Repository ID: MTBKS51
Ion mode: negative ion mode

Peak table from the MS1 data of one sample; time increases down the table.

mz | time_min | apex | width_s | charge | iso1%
1205.826 | 17.10 | 3.4e1 | 3 | - | -
1226.907 | 17.10 | 2.9e1 | 4 | - | -
1145.872 | 17.11 | 5.0e1 | 10 | - | -
986.804 | 17.11 | 4.0e1 | 3 | - | -
919.676 | 17.11 | 2.7e1 | 5 | - | -
1196.889 | 17.12 | 4.6e1 | 18 | - | -
1158.849 | 17.12 | 4.5e1 | 5 | - | -
199.858 | 17.12 | 4.5e1 | 16 | - | -
831.628 | 17.12 | 4.2e1 | 5 | - | -
1077.809 | 17.12 | 3.9e1 | 6 | - | -
395.260 | 17.12 | 2.7e1 | 3 | - | -
599.387 | 17.12 | 2.7e1 | 4 | - | -
945.699 | 17.12 | 2.1e1 | 3 | - | -
1089.837 | 17.12 | 6.2e1 | 2 | - | -
923.705 | 17.12 | 4.1e1 | 4 | - | -
1019.775 | 17.12 | 3.8e1 | 6 | - | -
719.520 | 17.12 | 3.1e1 | 3 | - | -
1006.770 | 17.12 | 2.1e1 | 4 | - | -
1177.895 | 17.13 | 2.6e1 | 6 | - | -
628.460 | 17.13 | 2.5e1 | 4 | - | -
101.936 | 17.14 | 6.6e1 | 80 | - | -
1011.806 | 17.14 | 5.2e1 | 4 | - | -
759.618 | 17.14 | 3.8e1 | 5 | - | -
930.717 | 17.14 | 3.8e1 | 7 | - | -
953.785 | 17.14 | 3.7e1 | 4 | - | -
994.782 | 17.14 | 2.8e1 | 7 | - | -
1085.859 | 17.14 | 1.9e1 | 4 | - | -
1127.844 | 17.15 | 5.3e1 | 3 | - | -
1047.800 | 17.15 | 4.5e1 | 9 | 1 | 73
925.231 | 17.15 | 3.1e1 | 7 | - | -
1051.816 | 17.15 | 2.7e1 | 6 | - | -
1020.777 | 17.15 | 2.2e1 | 7 | - | -
715.536 | 17.15 | 1.8e1 | 4 | - | -
917.692 | 17.16 | 6.0e1 | 18 | - | -
1137.839 | 17.16 | 5.5e1 | 5 | - | -
586.391 | 17.16 | 3.8e1 | 4 | - | -
875.701 | 17.16 | 2.6e1 | 8 | - | -
1189.893 | 17.16 | 2.3e1 | 7 | - | -
1027.813 | 17.16 | 2.1e1 | 5 | - | -
895.727 | 17.16 | 1.8e1 | 6 | - | -
222.848 | 17.16 | 1.7e1 | 5 | - | -
482.336 | 17.17 | 5.1e1 | 9 | - | -
1239.904 | 17.17 | 4.4e1 | 10 | - | -
1163.906 | 17.17 | 4.2e1 | 3 | - | -
1064.817 | 17.17 | 3.9e1 | 6 | - | -
395.265 | 17.17 | 3.3e1 | 4 | - | -
1141.867 | 17.17 | 5.5e1 | 7 | 1 | 107
1212.884 | 17.17 | 3.1e1 | 7 | - | -
1172.844 | 17.17 | 2.9e1 | 4 | - | -
601.396 | 17.17 | 2.6e1 | 7 | - | -
1009.785 | 17.17 | 2.1e1 | 8 | - | -
483.359 | 17.17 | 2.0e1 | 4 | - | -
671.510 | 17.18 | 4.8e1 | 11 | 1 | 53
1138.876 | 17.18 | 4.7e1 | 4 | - | -
1118.858 | 17.18 | 4.2e1 | 5 | - | -
1085.833 | 17.18 | 3.1e1 | 4 | - | -
1007.713 | 17.18 | 1.8e1 | 2 | - | -
1049.795 | 17.19 | 5.7e1 | 10 | - | -
788.551 | 17.19 | 4.4e1 | 6 | - | -
1102.834 | 17.19 | 4.3e1 | 2 | - | -
1157.843 | 17.19 | 3.7e1 | 11 | - | -
1144.861 | 17.19 | 3.5e1 | 7 | - | -
1211.915 | 17.19 | 3.0e1 | 5 | - | -
881.731 | 17.19 | 3.0e1 | 3 | - | -
1233.797 | 17.19 | 2.7e1 | 4 | - | -
1123.894 | 17.20 | 6.6e1 | 3 | - | -
1034.776 | 17.20 | 6.2e1 | 7 | 1 | 66
929.692 | 17.20 | 6.1e1 | 5 | - | -
1169.853 | 17.20 | 3.6e1 | 3 | - | -
1156.825 | 17.20 | 2.8e1 | 5 | - | -
691.530 | 17.20 | 2.6e1 | 4 | - | -
1185.881 | 17.20 | 2.5e1 | 5 | - | -
1267.920 | 17.21 | 4.6e1 | 9 | - | -
1297.961 | 17.21 | 4.1e1 | 10 | - | -
995.781 | 17.21 | 3.1e1 | 8 | - | -
1175.898 | 17.21 | 2.8e1 | 3 | - | -
557.408 | 17.22 | 6.6e1 | 3 | - | -
1128.848 | 17.22 | 5.2e1 | 7 | - | -
655.503 | 17.22 | 4.2e1 | 3 | - | -
558.415 | 17.22 | 3.9e1 | 3 | - | -
1353.988 | 17.22 | 3.2e1 | 8 | - | -
1283.941 | 17.22 | 2.7e1 | 6 | - | -
114.942 | 17.22 | 2.5e1 | 8 | - | -
1195.882 | 17.23 | 5.6e1 | 7 | - | -
1131.868 | 17.23 | 5.3e1 | 4 | - | -
953.784 | 17.23 | 4.8e1 | 8 | - | -
845.627 | 17.23 | 4.2e1 | 18 | - | -
910.737 | 17.23 | 3.5e1 | 5 | - | -
1087.822 | 17.23 | 2.9e1 | 7 | - | -
1282.963 | 17.23 | 2.6e1 | 4 | - | -
847.628 | 17.23 | 2.5e1 | 4 | - | -
1220.790 | 17.23 | 2.3e1 | 3 | - | -
871.673 | 17.23 | 2.3e1 | 4 | - | -
998.818 | 17.23 | 6.1e1 | 22 | - | -
1145.854 | 17.23 | 4.8e1 | 5 | - | -
1077.812 | 17.23 | 4.2e1 | 11 | - | -
1115.843 | 17.23 | 3.5e1 | 4 | - | -
1253.913 | 17.23 | 3.4e1 | 4 | - | -
1005.780 | 17.23 | 3.1e1 | 3 | - | -
125.931 | 17.23 | 2.1e1 | 11 | - | -
1103.849 | 17.24 | 6.0e1 | 18 | - | -
144.928 | 17.24 | 4.3e1 | 25 | - | -
985.811 | 17.24 | 4.0e1 | 5 | 1 | 86
707.482 | 17.24 | 3.6e1 | 6 | - | -
807.605 | 17.24 | 3.5e1 | 4 | - | -
925.248 | 17.24 | 3.0e1 | 7 | 1 | 73
201.863 | 17.24 | 2.5e1 | 11 | - | -
1197.911 | 17.25 | 5.8e1 | 6 | - | -
1162.897 | 17.25 | 5.1e1 | 6 | - | -
1013.795 | 17.25 | 4.5e1 | 5 | - | -
1177.852 | 17.25 | 3.3e1 | 8 | - | -
873.688 | 17.25 | 3.3e1 | 6 | - | -
1141.860 | 17.26 | 5.9e1 | 14 | - | -
1072.845 | 17.26 | 1.6e1 | 4 | - | -
1161.875 | 17.27 | 5.7e1 | 3 | - | -
929.711 | 17.27 | 4.5e1 | 11 | - | -
765.593 | 17.27 | 3.4e1 | 6 | - | -
1048.783 | 17.27 | 3.4e1 | 10 | - | -
1175.863 | 17.27 | 3.3e1 | 2 | - | -
1079.805 | 17.27 | 2.8e1 | 4 | - | -
1100.860 | 17.27 | 1.8e1 | 6 | - | -
1270.921 | 17.27 | 1.8e1 | 4 | - | -
1033.773 | 17.28 | 6.6e1 | 5 | - | -
1253.893 | 17.28 | 3.6e1 | 3 | - | -
931.705 | 17.28 | 3.2e1 | 9 | - | -
692.538 | 17.28 | 2.1e1 | 4 | - | -
117.930 | 17.28 | 6.1e1 | 7 | - | -
485.292 | 17.28 | 5.5e1 | 14 | - | -
1118.852 | 17.28 | 5.4e1 | 4 | - | -
1093.857 | 17.28 | 4.9e1 | 7 | - | -
1131.846 | 17.28 | 4.9e1 | 6 | - | -
1005.759 | 17.28 | 3.5e1 | 4 | - | -
875.679 | 17.28 | 2.4e1 | 4 | - | -
1143.855 | 17.29 | 5.3e1 | 21 | - | -
1296.967 | 17.29 | 4.5e1 | 6 | - | -
1102.838 | 17.29 | 4.1e1 | 5 | - | -
713.195 | 17.29 | 3.4e1 | 7 | - | -
1175.892 | 17.29 | 3.0e1 | 4 | - | -
832.615 | 17.29 | 2.9e1 | 7 | - | -
468.353 | 17.29 | 2.3e1 | 5 | - | -
807.635 | 17.30 | 4.1e1 | 8 | - | -
1139.842 | 17.30 | 3.8e1 | 5 | - | -
994.803 | 17.30 | 3.0e1 | 7 | - | -
1009.797 | 17.30 | 2.3e1 | 4 | - | -
1167.859 | 17.30 | 2.2e1 | 7 | - | -
1236.832 | 17.30 | 1.6e1 | 5 | - | -
1063.791 | 17.31 | 4.3e1 | 5 | - | -
571.395 | 17.31 | 4.2e1 | 6 | - | -
1156.856 | 17.31 | 3.2e1 | 5 | - | -
848.619 | 17.31 | 2.2e1 | 5 | - | -
949.784 | 17.31 | 1.3e1 | 3 | - | -
113.930 | 17.32 | 5.6e1 | 61 | - | -
528.463 | 17.32 | 5.1e1 | 5 | - | -
1196.897 | 17.32 | 4.5e1 | 7 | - | -
725.546 | 17.32 | 4.0e1 | 5 | - | -
571.384 | 17.32 | 3.7e1 | 7 | - | -
136.897 | 17.32 | 3.2e1 | 9 | - | -
1212.901 | 17.32 | 3.1e1 | 4 | - | -
1169.850 | 17.32 | 2.8e1 | 5 | - | -
984.783 | 17.32 | 2.8e1 | 8 | - | -
1235.909 | 17.32 | 1.7e1 | 4 | - | -
971.758 | 17.32 | 1.6e1 | 5 | - | -
482.335 | 17.32 | 1.5e1 | 4 | - | -
1225.916 | 17.33 | 5.3e1 | 7 | - | -
817.541 | 17.33 | 5.2e1 | 5 | - | -
775.569 | 17.33 | 4.2e1 | 4 | - | -
325.191 | 17.33 | 2.1e1 | 6 | - | -
1137.875 | 17.34 | 6.2e1 | 7 | - | -
1152.874 | 17.34 | 3.8e1 | 8 | - | -
993.761 | 17.34 | 3.6e1 | 7 | - | -
1269.926 | 17.34 | 2.9e1 | 7 | - | -
1255.894 | 17.34 | 2.5e1 | 6 | - | -
1282.947 | 17.34 | 2.3e1 | 4 | - | -
1295.950 | 17.34 | 5.3e1 | 10 | 1 | 104
1090.821 | 17.34 | 4.9e1 | 4 | - | -
627.454 | 17.34 | 3.9e1 | 7 | - | -
847.637 | 17.34 | 3.7e1 | 3 | - | -
818.569 | 17.34 | 3.5e1 | 6 | 1 | 69
1155.839 | 17.34 | 3.4e1 | 6 | - | -
1036.784 | 17.34 | 3.1e1 | 9 | - | -
909.716 | 17.34 | 2.9e1 | 4 | - | -
717.565 | 17.34 | 2.4e1 | 4 | - | -
1071.831 | 17.34 | 1.6e1 | 5 | - | -
1089.833 | 17.35 | 6.5e1 | 7 | - | -
1101.844 | 17.35 | 5.4e1 | 10 | - | -
725.564 | 17.35 | 4.6e1 | 4 | - | -
924.712 | 17.35 | 2.9e1 | 4 | - | -
600.391 | 17.35 | 2.8e1 | 6 | - | -
136.894 | 17.35 | 2.7e1 | 4 | - | -
201.860 | 17.35 | 2.2e1 | 6 | - | -
599.370 | 17.36 | 5.0e1 | 3 | - | -
899.676 | 17.36 | 4.8e1 | 4 | - | -
701.529 | 17.36 | 3.6e1 | 5 | - | -
881.726 | 17.36 | 3.2e1 | 6 | - | -
1144.851 | 17.37 | 4.8e1 | 16 | - | -
1281.956 | 17.37 | 3.0e1 | 8 | - | -
1057.777 | 17.37 | 2.7e1 | 4 | - | -
1065.775 | 17.37 | 2.7e1 | 5 | - | -
943.732 | 17.37 | 2.2e1 | 5 | - | -
1142.842 | 17.38 | 4.8e1 | 7 | - | -
1226.910 | 17.38 | 3.7e1 | 9 | - | -
1353.001 | 17.38 | 3.6e1 | 7 | - | -
1125.816 | 17.38 | 3.3e1 | 6 | - | -
1179.871 | 17.38 | 3.1e1 | 5 | - | -
707.472 | 17.38 | 3.0e1 | 3 | - | -
1158.852 | 17.38 | 2.9e1 | 5 | - | -
925.234 | 17.38 | 2.8e1 | 6 | - | -
1241.934 | 17.38 | 1.9e1 | 6 | - | -
1127.848 | 17.39 | 5.9e1 | 18 | 1 | 94
1196.879 | 17.39 | 5.8e1 | 12 | - | -
1012.827 | 17.39 | 5.4e1 | 8 | - | -
829.620 | 17.39 | 5.3e1 | 10 | 1 | 75
700.504 | 17.39 | 5.1e1 | 3 | - | -
1267.944 | 17.39 | 4.7e1 | 12 | - | -
1225.890 | 17.39 | 4.6e1 | 11 | - | -
1297.950 | 17.39 | 4.3e1 | 18 | - | -
1093.868 | 17.39 | 3.5e1 | 4 | - | -
1061.816 | 17.39 | 3.2e1 | 7 | - | -
1153.867 | 17.39 | 3.0e1 | 5 | - | -
423.327 | 17.39 | 2.5e1 | 7 | - | -
916.692 | 17.39 | 5.9e1 | 9 | 1 | 86
1150.877 | 17.39 | 5.2e1 | 21 | - | -
1296.963 | 17.39 | 5.2e1 | 6 | - | -
585.393 | 17.39 | 4.1e1 | 5 | - | -
655.495 | 17.39 | 4.1e1 | 7 | - | -
1219.842 | 17.39 | 3.3e1 | 7 | - | -
1240.852 | 17.39 | 3.2e1 | 4 | - | -
806.636 | 17.40 | 6.5e1 | 41 | - | -
1295.935 | 17.40 | 5.8e1 | 9 | - | -
1104.850 | 17.40 | 5.7e1 | 7 | - | -
1143.833 | 17.40 | 5.4e1 | 4 | - | -
1141.846 | 17.40 | 5.1e1 | 9 | - | -
1035.775 | 17.40 | 5.0e1 | 4 | - | -
1013.817 | 17.40 | 4.6e1 | 13 | - | -
1145.863 | 17.40 | 4.3e1 | 12 | - | -
713.509 | 17.40 | 3.7e1 | 5 | - | -
1352.029 | 17.40 | 3.1e1 | 5 | - | -
885.689 | 17.40 | 2.7e1 | 3 | - | -
964.791 | 17.40 | 2.3e1 | 7 | - | -
1009.779 | 17.40 | 2.0e1 | 5 | - | -
486.296 | 17.40 | 1.6e1 | 5 | - | -
182.997 | 17.40 | 1.5e1 | 4 | - | -
1131.865 | 17.41 | 6.3e1 | 5 | - | -
1118.863 | 17.41 | 5.9e1 | 6 | - | -
1090.837 | 17.41 | 5.6e1 | 16 | - | -
1156.840 | 17.41 | 3.3e1 | 5 | - | -
874.678 | 17.41 | 3.1e1 | 2 | - | -
1227.901 | 17.41 | 2.8e1 | 6 | - | -
574.447 | 17.41 | 2.7e1 | 18 | - | -
925.711 | 17.41 | 2.5e1 | 4 | - | -
102.937 | 17.41 | 2.2e1 | 7 | - | -
819.576 | 17.41 | 2.0e1 | 5 | - | -
1081.799 | 17.41 | 1.9e1 | 5 | - | -
773.589 | 17.42 | 4.0e1 | 5 | - | -
769.478 | 17.42 | 2.9e1 | 4 | - | -
1221.839 | 17.42 | 2.6e1 | 12 | - | -
1268.928 | 17.43 | 4.3e1 | 3 | - | -
847.620 | 17.43 | 3.8e1 | 7 | 1 | 56
643.443 | 17.43 | 3.7e1 | 5 | - | -
822.631 | 17.43 | 2.7e1 | 6 | - | -
1014.820 | 17.43 | 2.6e1 | 5 | - | -
438.358 | 17.43 | 2.4e1 | 5 | - | -
1075.807 | 17.43 | 2.4e1 | 5 | - | -
1237.920 | 17.43 | 2.2e1 | 7 | - | -
656.499 | 17.43 | 1.8e1 | 4 | - | -
101.936 | 17.44 | 6.1e1 | 16 | - | -
1353.029 | 17.44 | 4.3e1 | 4 | - | -
1142.871 | 17.44 | 4.3e1 | 3 | - | -
941.750 | 17.44 | 2.3e1 | 4 | - | -
1172.871 | 17.44 | 2.2e1 | 5 | - | -
1034.778 | 17.45 | 5.6e1 | 19 | - | -
1118.883 | 17.45 | 5.0e1 | 8 | - | -
919.697 | 17.45 | 4.6e1 | 4 | - | -
1005.787 | 17.45 | 3.6e1 | 4 | - | -
1169.858 | 17.45 | 2.6e1 | 4 | - | -
1219.807 | 17.45 | 2.6e1 | 4 | - | -
1340.042 | 17.45 | 2.3e1 | 6 | - | -
125.932 | 17.45 | 1.9e1 | 9 | - | -
1195.892 | 17.45 | 6.5e1 | 11 | - | -
1162.889 | 17.45 | 5.6e1 | 10 | 1 | 71
764.582 | 17.45 | 3.9e1 | 9 | - | -
1337.999 | 17.45 | 3.3e1 | 6 | 1 | 98
1269.950 | 17.45 | 3.1e1 | 4 | - | -
1298.965 | 17.45 | 2.1e1 | 4 | - | -
1129.852 | 17.46 | 5.9e1 | 25 | - | -
1197.911 | 17.46 | 5.5e1 | 11 | - | -
485.282 | 17.46 | 4.5e1 | 4 | - | -
1035.796 | 17.46 | 4.4e1 | 9 | - | -
807.626 | 17.46 | 4.1e1 | 8 | - | -
585.412 | 17.46 | 4.1e1 | 2 | - | -
1281.925 | 17.46 | 2.9e1 | 7 | - | -
1155.847 | 17.46 | 2.9e1 | 3 | - | -
136.895 | 17.46 | 2.7e1 | 7 | - | -
1022.802 | 17.46 | 2.1e1 | 6 | - | -
201.863 | 17.46 | 1.9e1 | 7 | - | -
925.242 | 17.47 | 3.9e1 | 6 | - | -
711.524 | 17.47 | 3.3e1 | 3 | - | -
1099.847 | 17.47 | 3.1e1 | 4 | - | -
749.496 | 17.47 | 1.9e1 | 4 | - | -
777.568 | 17.47 | 1.6e1 | 5 | - | -
169.880 | 17.47 | 1.6e1 | 3 | - | -
1179.867 | 17.48 | 6.0e1 | 9 | 1 | 61
114.941 | 17.48 | 2.5e1 | 9 | - | -
926.679 | 17.48 | 2.2e1 | 5 | - | -
144.928 | 17.49 | 4.1e1 | 15 | - | -
938.694 | 17.49 | 2.2e1 | 6 | - | -
1165.907 | 17.49 | 2.0e1 | 5 | - | -
820.549 | 17.50 | 4.8e1 | 4 | - | -
1198.948 | 17.50 | 4.2e1 | 5 | - | -
1047.805 | 17.50 | 3.9e1 | 8 | - | -
994.790 | 17.50 | 3.3e1 | 5 | - | -
1078.797 | 17.50 | 3.3e1 | 4 | - | -
1099.821 | 17.50 | 3.0e1 | 7 | - | -
613.459 | 17.50 | 2.7e1 | 4 | - | -
846.624 | 17.51 | 5.6e1 | 9 | - | -
671.523 | 17.51 | 5.0e1 | 4 | - | -
627.458 | 17.51 | 4.4e1 | 4 | - | -
1079.818 | 17.51 | 3.3e1 | 3 | - | -
1164.878 | 17.51 | 2.8e1 | 4 | - | -
1161.897 | 17.52 | 6.5e1 | 5 | - | -
1035.781 | 17.52 | 4.2e1 | 8 | - | -
1151.858 | 17.52 | 3.9e1 | 5 | - | -
764.589 | 17.52 | 3.5e1 | 6 | - | -
1206.826 | 17.52 | 3.0e1 | 4 | - | -
1159.902 | 17.52 | 3.0e1 | 4 | - | -
481.334 | 17.52 | 2.3e1 | 6 | - | -
1210.892 | 17.52 | 2.3e1 | 3 | - | -
1196.874 | 17.53 | 5.0e1 | 7 | - | -
199.856 | 17.53 | 4.8e1 | 20 | - | -
929.682 | 17.53 | 3.8e1 | 4 | - | -
1138.868 | 17.53 | 3.4e1 | 3 | - | -
585.403 | 17.53 | 3.3e1 | 6 | - | -
1338.022 | 17.53 | 3.3e1 | 5 | - | -
807.611 | 17.53 | 3.0e1 | 5 | - | -
136.899 | 17.53 | 2.6e1 | 7 | - | -
117.929 | 17.54 | 5.9e1 | 5 | - | -
1296.969 | 17.54 | 5.2e1 | 4 | - | -
889.683 | 17.54 | 4.4e1 | 6 | - | -
1115.866 | 17.54 | 3.3e1 | 6 | - | -
937.725 | 17.54 | 3.1e1 | 6 | - | -
1182.868 | 17.54 | 3.0e1 | 5 | - | -
964.793 | 17.54 | 2.3e1 | 3 | - | -
1008.804 | 17.54 | 1.9e1 | 5 | - | -
1075.854 | 17.54 | 1.8e1 | 3 | - | -
1205.827 | 17.55 | 4.3e1 | 6 | - | -
1145.865 | 17.55 | 3.8e1 | 4 | - | -
1155.867 | 17.56 | 3.4e1 | 5 | - | -
765.577 | 17.56 | 2.7e1 | 4 | - | -
998.800 | 17.56 | 5.0e1 | 4 | - | -
918.691 | 17.56 | 3.3e1 | 5 | - | -
1181.836 | 17.56 | 2.9e1 | 7 | - | -
1339.007 | 17.57 | 3.3e1 | 10 | - | -
1061.802 | 17.57 | 3.0e1 | 6 | - | -
1268.956 | 17.57 | 2.7e1 | 5 | - | -
1021.814 | 17.57 | 2.0e1 | 5 | - | -
1192.911 | 17.57 | 1.9e1 | 4 | - | -
1077.811 | 17.58 | 4.1e1 | 13 | - | -
982.798 | 17.58 | 3.3e1 | 4 | - | -
1081.757 | 17.58 | 2.3e1 | 5 | - | -
983.795 | 17.59 | 4.3e1 | 16 | - | -
995.817 | 17.59 | 2.5e1 | 6 | - | -
1027.818 | 17.59 | 2.0e1 | 5 | - | -
125.904 | 17.60 | 3.5e1 | 14 | - | -
900.691 | 17.60 | 2.8e1 | 4 | - | -
761.625 | 17.60 | 2.2e1 | 3 | - | -
102.936 | 17.60 | 1.6e1 | 3 | - | -
212.841 | 17.61 | 5.4e1 | 6 | - | -
930.704 | 17.61 | 2.6e1 | 4 | - | -
700.505 | 17.61 | 2.4e1 | 4 | - | -
1104.865 | 17.61 | 5.8e1 | 9 | - | -
123.908 | 17.61 | 5.6e1 | 5 | - | -
485.284 | 17.61 | 5.3e1 | 3 | - | -
130.939 | 17.61 | 4.4e1 | 7 | - | -
1079.809 | 17.61 | 3.3e1 | 6 | - | -
1169.823 | 17.61 | 3.2e1 | 8 | - | -
565.287 | 17.61 | 2.8e1 | 4 | - | -
1154.861 | 17.61 | 2.6e1 | 4 | - | -
788.610 | 17.61 | 1.7e1 | 4 | - | -
294.809 | 17.62 | 5.7e1 | 5 | - | -
1143.861 | 17.62 | 5.1e1 | 4 | - | -
123.906 | 17.62 | 4.9e1 | 8 | - | -
1034.774 | 17.62 | 4.1e1 | 5 | - | -
1014.820 | 17.62 | 3.4e1 | 5 | - | -
764.591 | 17.62 | 3.3e1 | 6 | - | -
1156.843 | 17.62 | 3.1e1 | 6 | - | -
1153.874 | 17.62 | 2.8e1 | 4 | - | -
1005.749 | 17.62 | 2.6e1 | 4 | - | -
1011.828 | 17.63 | 6.6e1 | 5 | - | -
953.808 | 17.63 | 4.8e1 | 7 | - | -
1240.923 | 17.63 | 3.7e1 | 6 | - | -
1178.867 | 17.63 | 2.6e1 | 15 | - | -
911.723 | 17.63 | 2.1e1 | 5 | - | -
1001.828 | 17.64 | 4.8e1 | 5 | - | -
627.452 | 17.64 | 3.6e1 | 3 | - | -
586.418 | 17.64 | 1.9e1 | 7 | - | -
1010.802 | 17.64 | 1.7e1 | 3 | - | -
713.531 | 17.65 | 6.3e1 | 7 | - | -
998.811 | 17.65 | 5.8e1 | 15 | - | -
1007.768 | 17.66 | 3.6e1 | 4 | - | -
1047.806 | 17.66 | 3.4e1 | 6 | 1 | 87
